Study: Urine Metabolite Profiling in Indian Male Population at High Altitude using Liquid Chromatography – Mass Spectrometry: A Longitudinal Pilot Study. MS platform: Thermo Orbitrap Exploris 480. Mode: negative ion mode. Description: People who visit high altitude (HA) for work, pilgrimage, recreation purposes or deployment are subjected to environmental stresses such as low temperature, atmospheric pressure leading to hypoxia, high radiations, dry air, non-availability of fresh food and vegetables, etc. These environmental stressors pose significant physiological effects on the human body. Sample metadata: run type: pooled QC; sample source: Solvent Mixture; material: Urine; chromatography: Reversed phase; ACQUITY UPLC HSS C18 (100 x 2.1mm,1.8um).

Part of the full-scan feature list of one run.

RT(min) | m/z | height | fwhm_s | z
8.04 | 423.2734 | 2.5e6 | 20 | 1
8.05 | 128.0349 | 1.7e7 | 5 | -
8.05 | 341.1954 | 6.4e6 | 5 | 1
8.05 | 229.0349 | 5.0e6 | 58 | -
8.07 | 255.1591 | 1.2e7 | 18 | 1
8.07 | 409.1851 | 7.7e6 | 6 | 1
8.07 | 164.8354 | 6.3e6 | 11 | -
8.07 | 465.2474 | 5.7e6 | 5 | 1
8.07 | 350.1957 | 2.8e6 | 6 | -
8.09 | 385.2215 | 8.1e6 | 19 | 1
8.09 | 326.1960 | 3.5e6 | 4 | -
8.09 | 311.2216 | 3.3e6 | 4 | -
8.10 | 257.1748 | 1.5e7 | 6 | 1
8.10 | 223.1330 | 1.4e7 | 4 | -
8.10 | 399.2007 | 6.3e6 | 5 | -
8.10 | 433.1980 | 6.0e6 | 7 | 1
8.10 | 327.1800 | 5.6e6 | 4 | 1
8.10 | 427.9634 | 4.3e6 | 4 | -
8.10 | 325.0811 | 2.8e6 | 3 | -
8.12 | 471.2402 | 1.7e7 | 7 | 1
8.12 | 333.2059 | 1.2e7 | 5 | -
8.12 | 767.4014 | 7.1e6 | 4 | 1
8.12 | 591.3515 | 4.3e6 | 4 | -
8.12 | 343.2111 | 3.5e6 | 5 | -
8.12 | 283.1903 | 3.5e6 | 5 | -
8.12 | 795.4503 | 2.5e6 | 3 | -
8.14 | 281.1747 | 3.0e6 | 16 | -
8.14 | 151.0066 | 2.7e6 | 132 | -
8.14 | 254.1751 | 2.6e6 | 5 | -
8.14 | 177.0398 | 2.6e6 | 89 | -
8.14 | 247.1329 | 2.5e6 | 4 | -
8.14 | 209.1175 | 2.3e6 | 7 | -
8.15 | 187.0969 | 1.3e7 | 30 | -
8.15 | 273.1696 | 7.7e6 | 5 | 1
8.15 | 739.3528 | 3.5e6 | 7 | 1
8.17 | 361.2217 | 1.9e7 | 15 | 1
8.17 | 164.8354 | 9.4e6 | 6 | -
8.17 | 201.1124 | 9.0e6 | 4 | -
8.17 | 269.1748 | 4.3e6 | 7 | -
8.17 | 427.1310 | 3.5e6 | 7 | 1
8.17 | 309.1696 | 3.1e6 | 5 | 1
8.17 | 503.2842 | 2.7e6 | 7 | -
8.19 | 210.0763 | 5.0e6 | 4 | -
8.19 | 750.3684 | 3.4e6 | 5 | -
8.20 | 380.1885 | 1.8e7 | 4 | 1
8.20 | 162.0224 | 1.4e7 | 5 | 1
8.20 | 313.1103 | 1.3e7 | 7 | 1
8.22 | 239.1279 | 4.4e6 | 5 | -
8.24 | 159.0657 | 5.6e6 | 12 | -
8.24 | 399.2371 | 3.2e6 | 11 | 1
8.27 | 134.0607 | 7.2e6 | 20 | -
8.27 | 384.1834 | 3.8e6 | 5 | -
8.29 | 201.8012 | 1.1e7 | 35 | -
8.29 | 133.0502 | 3.2e6 | 100 | -
8.29 | 327.1623 | 3.2e6 | 11 | -
8.29 | 158.0817 | 2.3e6 | 170 | -
8.30 | 164.8354 | 1.4e7 | 9 | -
8.30 | 387.2372 | 3.5e6 | 22 | -
8.30 | 112.9853 | 3.2e6 | 85 | -
8.32 | 199.0967 | 6.1e6 | 10 | -
8.32 | 352.2114 | 2.7e6 | 4 | -
8.33 | 375.2372 | 9.2e6 | 6 | 1
8.33 | 313.2373 | 6.5e6 | 4 | 1
8.35 | 126.0306 | 6.6e6 | 8 | -
8.35 | 401.1259 | 5.4e6 | 7 | 1
8.35 | 193.8148 | 5.0e6 | 33 | -
8.35 | 293.1784 | 3.6e6 | 34 | -
8.35 | 283.1904 | 3.0e6 | 8 | 1
8.35 | 196.8106 | 2.6e6 | 42 | -
8.37 | 185.0812 | 4.0e6 | 27 | -
8.37 | 147.0294 | 2.4e6 | 88 | -
8.38 | 173.0812 | 5.5e6 | 8 | -
8.40 | 201.8012 | 1.1e7 | 9 | -
8.40 | 461.2374 | 4.4e6 | 5 | 1
8.42 | 179.0536 | 1.1e7 | 17 | -
8.42 | 447.2370 | 1.0e7 | 8 | 1
8.42 | 193.8148 | 4.9e6 | 5 | -
8.42 | 410.1990 | 4.8e6 | 4 | -
8.43 | 144.0661 | 2.8e6 | 5 | -
8.45 | 159.0657 | 5.9e6 | 15 | -
8.46 | 471.2402 | 9.6e6 | 10 | 1
8.46 | 151.0607 | 4.2e6 | 13 | -
8.48 | 201.1124 | 8.7e6 | 11 | -
8.50 | 201.8012 | 1.2e7 | 4 | -
8.50 | 126.0306 | 6.9e6 | 6 | -
8.53 | 164.8355 | 1.6e7 | 15 | -
8.53 | 168.9887 | 4.0e6 | 46 | -
8.53 | 389.2529 | 3.6e6 | 5 | -
8.53 | 144.0661 | 2.8e6 | 15 | -
8.55 | 512.2666 | 1.6e7 | 13 | 1
8.55 | 179.0536 | 1.2e7 | 17 | -
8.55 | 397.2037 | 2.4e6 | 10 | 1
8.58 | 899.5126 | 1.4e7 | 4 | 1
8.58 | 201.8012 | 1.2e7 | 5 | -
8.58 | 507.2109 | 5.5e6 | 5 | 1
8.58 | 517.2397 | 4.6e6 | 4 | 1
8.58 | 171.0656 | 3.4e6 | 74 | -
8.58 | 160.0609 | 2.3e6 | 133 | -
8.59 | 193.8148 | 5.9e6 | 7 | -
8.59 | 151.0606 | 4.2e6 | 4 | -
8.64 | 199.0968 | 5.5e6 | 25 | -
8.64 | 197.0812 | 3.3e6 | 79 | -
8.69 | 164.8355 | 1.8e7 | 15 | 1
8.71 | 119.0347 | 1.6e7 | 17 | -
8.71 | 201.1124 | 8.7e6 | 34 | -
8.72 | 134.0607 | 7.7e6 | 5 | -
8.72 | 198.8076 | 3.2e6 | 50 | 1
8.72 | 194.0451 | 2.7e6 | 5 | -
8.74 | 126.0306 | 6.7e6 | 11 | 1
8.74 | 185.0812 | 4.1e6 | 8 | -
8.74 | 157.0500 | 3.6e6 | 6 | -
8.76 | 187.0968 | 1.1e7 | 11 | -
8.79 | 311.1675 | 3.2e6 | 35 | -
8.79 | 144.0661 | 2.7e6 | 7 | -
8.80 | 201.8012 | 1.4e7 | 15 | -
8.84 | 179.0536 | 1.1e7 | 10 | -
8.84 | 151.0607 | 5.0e6 | 15 | -
8.84 | 144.0662 | 2.9e6 | 8 | -
8.85 | 164.8355 | 1.8e7 | 5 | -
8.85 | 193.8148 | 7.2e6 | 11 | -
8.85 | 159.0657 | 5.4e6 | 11 | -
8.85 | 181.0710 | 2.6e6 | 30 | -
8.88 | 134.0608 | 7.1e6 | 42 | -
8.88 | 126.0306 | 6.7e6 | 8 | -
8.88 | 185.0812 | 4.3e6 | 7 | -
8.88 | 133.0503 | 3.1e6 | 19 | -
8.88 | 135.0295 | 2.6e6 | 74 | -
8.90 | 119.0347 | 1.6e7 | 7 | -
8.90 | 173.0813 | 5.5e6 | 27 | -
8.90 | 147.0294 | 2.3e6 | 17 | -
8.92 | 128.0350 | 2.0e7 | 18 | -
8.92 | 151.0607 | 4.4e6 | 9 | -
8.92 | 158.8461 | 3.8e6 | 54 | -
8.92 | 129.0190 | 3.6e6 | 138 | -
8.92 | 194.0452 | 3.3e6 | 35 | -
8.92 | 161.0449 | 2.4e6 | 79 | -
8.93 | 159.0658 | 6.2e6 | 8 | -
8.97 | 112.0514 | 3.3e6 | 62 | -
8.97 | 117.0191 | 2.5e6 | 68 | -
8.98 | 159.0657 | 5.2e6 | 4 | -
8.98 | 195.8138 | 2.7e6 | 5 | -
9.00 | 164.8355 | 1.7e7 | 12 | -
9.00 | 119.0347 | 1.5e7 | 6 | -
9.00 | 168.9887 | 4.5e6 | 28 | -
9.00 | 181.8368 | 3.7e6 | 69 | -
9.01 | 145.0502 | 2.2e6 | 12 | -
9.05 | 119.0347 | 1.4e7 | 36 | -
9.05 | 126.0306 | 6.2e6 | 14 | -
9.05 | 133.0503 | 2.6e6 | 50 | -
9.06 | 185.0812 | 4.1e6 | 10 | -
9.06 | 158.8461 | 3.8e6 | 30 | -
9.06 | 168.0296 | 2.3e6 | 150 | 1
9.13 | 179.0536 | 1.0e7 | 9 | -
9.13 | 151.0607 | 4.0e6 | 21 | -
9.13 | 250.1439 | 2.3e6 | 4 | -
9.14 | 201.8012 | 1.8e7 | 15 | -
9.16 | 193.8149 | 7.8e6 | 22 | -
9.18 | 199.0968 | 4.6e6 | 19 | -
9.19 | 157.0501 | 3.1e6 | 10 | -
9.22 | 164.8355 | 1.6e7 | 9 | -
9.22 | 193.8149 | 8.7e6 | 13 | -
9.22 | 168.9887 | 5.3e6 | 6 | -
9.22 | 179.8397 | 3.1e6 | 41 | -
9.27 | 830.5887 | 3.0e6 | 49 | -
9.31 | 164.8355 | 1.5e7 | 8 | -
9.31 | 126.0306 | 5.7e6 | 11 | -
9.31 | 145.0502 | 2.5e6 | 41 | -
9.32 | 168.9887 | 5.4e6 | 7 | 1
9.32 | 219.8445 | 2.5e6 | 69 | -
9.35 | 159.0657 | 5.0e6 | 17 | -
9.37 | 257.8181 | 5.4e6 | 84 | -
9.39 | 157.0500 | 3.5e6 | 10 | -
9.40 | 164.8355 | 1.3e7 | 20 | -
9.40 | 168.9887 | 6.1e6 | 5 | -
9.40 | 196.8106 | 3.7e6 | 75 | -
9.40 | 207.8359 | 2.7e6 | 76 | -
9.42 | 187.0969 | 8.3e6 | 23 | -
9.43 | 193.8149 | 9.6e6 | 17 | -
9.43 | 153.8681 | 4.3e6 | 10 | -
9.45 | 255.8211 | 5.2e6 | 86 | -
9.45 | 197.8102 | 3.1e6 | 13 | -
9.45 | 205.8388 | 2.8e6 | 77 | -
9.45 | 144.0662 | 2.8e6 | 8 | -
9.47 | 155.8651 | 3.4e6 | 9 | -
9.47 | 112.9853 | 2.8e6 | 61 | -
9.48 | 199.0968 | 4.4e6 | 20 | -
9.48 | 116.9283 | 2.5e6 | 18 | -
9.50 | 168.9887 | 6.5e6 | 6 | -
9.50 | 153.8681 | 6.3e6 | 6 | -
9.50 | 194.0452 | 3.0e6 | 30 | -
9.53 | 134.0608 | 5.9e6 | 8 | -
9.53 | 147.0294 | 2.5e6 | 46 | -
9.55 | 134.8943 | 6.9e6 | 13 | -
9.55 | 151.0607 | 3.4e6 | 21 | -
9.56 | 404.0549 | 1.2e7 | 36 | -
9.58 | 119.0348 | 9.5e6 | 6 | -
9.58 | 134.0608 | 5.6e6 | 8 | -
9.58 | 100.9334 | 2.4e6 | 4 | -
9.61 | 195.8139 | 2.7e6 | 4 | -
9.65 | 179.0539 | 8.8e6 | 6 | -
9.66 | 168.9887 | 6.2e6 | 11 | -
9.66 | 116.9283 | 3.8e6 | 8 | -
9.68 | 155.8651 | 7.5e6 | 13 | -
9.68 | 414.0837 | 2.5e6 | 29 | 1
9.69 | 100.9334 | 4.6e6 | 7 | -
9.69 | 174.8389 | 2.4e6 | 20 | -
9.71 | 406.0519 | 1.2e7 | 36 | -
9.71 | 408.0489 | 4.3e6 | 35 | 1
9.73 | 201.8012 | 2.0e7 | 12 | -
9.73 | 159.0657 | 3.1e6 | 21 | -
9.76 | 157.8621 | 2.3e6 | 17 | -
9.77 | 153.8683 | 1.2e7 | 5 | -
9.77 | 212.9784 | 3.8e6 | 40 | -
9.77 | 115.9205 | 3.3e6 | 9 | -
9.77 | 135.8944 | 2.9e6 | 8 | -
9.79 | 100.9334 | 9.3e6 | 11 | -
9.81 | 153.8680 | 1.6e7 | 4 | -
9.81 | 116.9283 | 5.0e6 | 13 | -
9.81 | 187.0969 | 4.7e6 | 13 | -
9.81 | 172.8419 | 2.5e6 | 23 | -
9.82 | 187.0064 | 2.5e6 | 25 | 1
9.82 | 362.1127 | 2.3e6 | 18 | 1
9.87 | 193.8149 | 1.0e7 | 26 | -
9.87 | 429.1932 | 9.6e6 | 4 | 1
9.87 | 135.8944 | 7.6e6 | 8 | -
9.87 | 187.0064 | 6.6e6 | 5 | 1
9.87 | 490.1093 | 6.3e6 | 5 | 1
9.87 | 196.8106 | 4.0e6 | 13 | -
9.87 | 132.8998 | 3.6e6 | 8 | -
9.87 | 164.8389 | 3.3e6 | 25 | -
9.87 | 466.1331 | 3.1e6 | 4 | 1
9.87 | 325.1831 | 3.1e6 | 27 | 1
9.87 | 365.2448 | 2.8e6 | 4 | -
9.87 | 167.8360 | 2.6e6 | 5 | -
9.87 | 132.8675 | 2.3e6 | 11 | -
9.89 | 212.9783 | 3.7e6 | 7 | -
9.90 | 153.8684 | 8.4e6 | 7 | -
9.92 | 128.0350 | 8.7e6 | 29 | -
9.95 | 372.1414 | 2.6e6 | 11 | 1
9.97 | 144.9230 | 3.1e6 | 7 | -
9.97 | 408.0488 | 2.9e6 | 9 | -
9.99 | 134.0608 | 3.0e6 | 35 | -
10.00 | 115.9204 | 8.8e6 | 8 | -
10.00 | 404.0549 | 8.1e6 | 9 | 1
10.00 | 116.9283 | 6.4e6 | 19 | -
10.00 | 362.1127 | 2.5e6 | 10 | 1
10.02 | 155.8651 | 1.2e7 | 10 | -
10.03 | 153.8681 | 1.8e7 | 22 | -
10.03 | 144.9230 | 4.4e6 | 10 | -
10.07 | 374.1306 | 4.4e6 | 5 | 1
10.08 | 168.9887 | 1.3e7 | 94 | -
10.08 | 212.9783 | 5.6e6 | 17 | -
10.08 | 416.0728 | 4.9e6 | 5 | 1
10.08 | 355.1567 | 4.9e6 | 4 | 1
10.08 | 112.9853 | 3.0e6 | 9 | -
10.08 | 187.0063 | 2.7e6 | 12 | -
10.10 | 119.0347 | 5.2e6 | 13 | -
10.11 | 101.9335 | 2.6e6 | 16 | -
10.11 | 154.8682 | 2.5e6 | 22 | -
10.11 | 268.7998 | 2.4e6 | 35 | -
10.13 | 198.8075 | 3.9e6 | 4 | -
10.15 | 406.0517 | 5.9e6 | 6 | -
10.15 | 404.0548 | 5.6e6 | 6 | -
10.16 | 135.8944 | 5.1e6 | 9 | -
10.16 | 132.9231 | 2.3e6 | 18 | -
10.18 | 144.9230 | 4.8e6 | 12 | -
10.20 | 196.8106 | 2.9e6 | 14 | -
10.26 | 115.9204 | 1.1e7 | 5 | -
10.28 | 187.0063 | 4.3e6 | 5 | 1
10.29 | 132.8998 | 5.0e6 | 4 | -
10.31 | 135.8944 | 1.1e7 | 5 | 1
10.31 | 193.8149 | 1.0e7 | 17 | -
10.31 | 457.2245 | 8.4e6 | 4 | 1
10.31 | 518.1405 | 6.6e6 | 5 | 1
10.31 | 393.2761 | 4.3e6 | 4 | 1
10.31 | 162.8416 | 3.7e6 | 15 | -
10.31 | 196.8106 | 3.7e6 | 23 | -
10.31 | 164.8389 | 3.4e6 | 6 | -
10.31 | 204.9804 | 3.2e6 | 34 | -
10.32 | 212.0014 | 2.8e6 | 45 | -
10.34 | 132.8998 | 3.5e6 | 15 | -
10.41 | 155.8651 | 1.2e7 | 9 | -
10.44 | 193.8149 | 7.7e6 | 25 | -
10.44 | 144.9230 | 5.6e6 | 7 | -
10.44 | 128.0350 | 4.2e6 | 4 | -
10.45 | 153.8681 | 1.7e7 | 26 | -
10.45 | 116.9283 | 4.4e6 | 8 | -
10.47 | 115.9204 | 1.2e7 | 13 | -
10.47 | 212.9783 | 5.1e6 | 6 | -
10.47 | 101.9335 | 3.1e6 | 17 | -
10.49 | 155.8651 | 1.0e7 | 10 | -
10.49 | 444.1040 | 4.4e6 | 6 | 1
10.50 | 402.1618 | 4.0e6 | 6 | 1
10.50 | 383.1879 | 4.0e6 | 4 | 1
10.57 | 155.8651 | 9.7e6 | 10 | -
10.57 | 135.8944 | 5.7e6 | 16 | -
10.57 | 196.9954 | 4.9e6 | 6 | -
10.57 | 112.9853 | 2.8e6 | 37 | -
10.57 | 174.8389 | 2.6e6 | 5 | -
10.57 | 169.8329 | 2.3e6 | 5 | -
10.57 | 172.8418 | 2.2e6 | 7 | -
10.58 | 201.8012 | 1.6e7 | 24 | -
10.58 | 119.0347 | 3.0e6 | 20 | -
10.58 | 195.9990 | 2.6e6 | 6 | -
10.62 | 116.9283 | 4.3e6 | 17 | -
10.62 | 101.9335 | 3.2e6 | 4 | -
10.63 | 128.0350 | 3.7e6 | 28 | -
10.73 | 115.9204 | 1.3e7 | 17 | -
10.73 | 135.8944 | 3.5e6 | 12 | -
10.79 | 212.9783 | 4.5e6 | 15 | -
10.79 | 112.9853 | 2.8e6 | 8 | -
10.79 | 132.9231 | 2.6e6 | 7 | -
10.81 | 155.8651 | 5.5e6 | 4 | -
10.84 | 116.9282 | 4.1e6 | 4 | -
10.86 | 155.8651 | 4.7e6 | 7 | -
10.86 | 132.9231 | 2.8e6 | 8 | -
10.99 | 144.9230 | 7.0e6 | 16 | -
10.99 | 135.8944 | 3.7e6 | 12 | -
11.00 | 115.9204 | 1.5e7 | 17 | -
11.00 | 333.1341 | 2.4e6 | 43 | -
11.02 | 119.0347 | 2.6e6 | 5 | -
11.05 | 153.8681 | 6.1e6 | 26 | -
11.05 | 112.9854 | 3.2e6 | 17 | -
11.07 | 116.9283 | 4.5e6 | 18 | -
11.07 | 132.9231 | 3.1e6 | 15 | -
11.10 | 155.8651 | 2.9e6 | 6 | -
11.12 | 115.9205 | 1.6e7 | 32 | -
11.12 | 119.0347 | 2.7e6 | 8 | -
11.13 | 144.9230 | 6.8e6 | 17 | -
11.13 | 128.0350 | 3.2e6 | 5 | -
11.15 | 178.0503 | 1.8e7 | 11 | 1
11.15 | 136.8913 | 1.0e7 | 32 | -
11.15 | 212.9784 | 5.3e6 | 22 | -
11.15 | 135.8944 | 3.6e6 | 10 | -
11.17 | 101.9336 | 4.2e6 | 39 | -
11.18 | 128.0350 | 3.3e6 | 17 | -
11.23 | 112.9854 | 4.0e6 | 16 | -
11.25 | 116.9283 | 4.7e6 | 10 | -
11.25 | 132.9231 | 3.2e6 | 19 | -
11.25 | 162.8384 | 3.2e6 | 9 | -
11.30 | 119.0347 | 2.8e6 | 16 | -
11.33 | 199.8042 | 1.5e7 | 31 | -
11.36 | 144.9230 | 6.6e6 | 167 | -
11.39 | 212.9784 | 4.8e6 | 12 | -
11.39 | 162.8385 | 2.6e6 | 19 | -
11.44 | 168.9887 | 9.5e6 | 96 | -
11.46 | 132.9233 | 2.7e6 | 6 | -
11.46 | 119.0347 | 2.6e6 | 16 | -
11.47 | 112.9854 | 4.1e6 | 4 | -
11.54 | 101.9336 | 3.9e6 | 11 | -
11.57 | 136.8913 | 8.6e6 | 4 | -
11.59 | 135.8944 | 3.2e6 | 10 | -
11.60 | 115.9205 | 1.5e7 | 9 | -
11.65 | 212.9784 | 4.7e6 | 18 | -
11.65 | 116.9283 | 4.7e6 | 19 | -
11.65 | 112.9854 | 4.4e6 | 6 | -
11.72 | 112.9854 | 3.9e6 | 4 | -
11.75 | 101.9335 | 3.1e6 | 5 | -
11.76 | 115.9205 | 1.5e7 | 9 | -
11.76 | 136.8913 | 9.0e6 | 13 | -
11.76 | 116.9283 | 4.5e6 | 7 | -
11.76 | 101.9336 | 3.8e6 | 9 | -
11.76 | 135.8944 | 3.2e6 | 7 | -
11.76 | 132.9233 | 3.0e6 | 4 | -
11.83 | 212.9784 | 4.5e6 | 69 | -
11.83 | 112.9854 | 3.9e6 | 6 | -
11.86 | 136.8913 | 8.1e6 | 12 | -
11.86 | 119.0347 | 2.4e6 | 12 | -
11.88 | 112.9854 | 4.0e6 | 14 | -
11.94 | 115.9205 | 1.5e7 | 17 | -
12.10 | 128.0350 | 3.0e6 | 11 | -
12.14 | 115.9205 | 1.4e7 | 7 | -
12.20 | 112.9854 | 4.3e6 | 9 | -
12.22 | 178.0503 | 1.5e7 | 6 | -
12.22 | 115.9205 | 1.4e7 | 5 | -
12.22 | 101.9336 | 3.7e6 | 14 | -
12.22 | 132.9231 | 3.1e6 | 17 | -
12.25 | 195.8102 | 1.4e7 | 34 | -
12.25 | 112.9854 | 4.2e6 | 4 | -
12.30 | 178.0503 | 1.5e7 | 16 | -
12.30 | 128.0350 | 2.9e6 | 17 | -
12.32 | 135.8944 | 3.0e6 | 6 | -
12.40 | 115.9205 | 1.5e7 | 22 | -
12.41 | 135.8944 | 2.9e6 | 9 | -
12.41 | 119.0347 | 2.3e6 | 7 | -
12.49 | 101.9336 | 3.8e6 | 34 | -
12.51 | 112.9854 | 4.0e6 | 5 | -
12.56 | 112.9854 | 4.2e6 | 19 | -
12.56 | 208.0719 | 3.3e6 | 92 | -
12.57 | 128.0350 | 2.7e6 | 23 | -
12.59 | 178.0503 | 1.4e7 | 15 | -
12.59 | 116.9283 | 4.5e6 | 30 | -
12.59 | 135.8944 | 2.8e6 | 14 | -
12.77 | 101.9337 | 3.3e6 | 5 | -
12.79 | 135.8944 | 3.0e6 | 20 | -
12.80 | 178.0503 | 1.4e7 | 21 | -
12.82 | 115.9205 | 1.5e7 | 10 | -
12.83 | 132.9231 | 2.7e6 | 5 | -
12.88 | 132.9231 | 2.9e6 | 17 | -
12.88 | 128.0350 | 2.7e6 | 7 | -
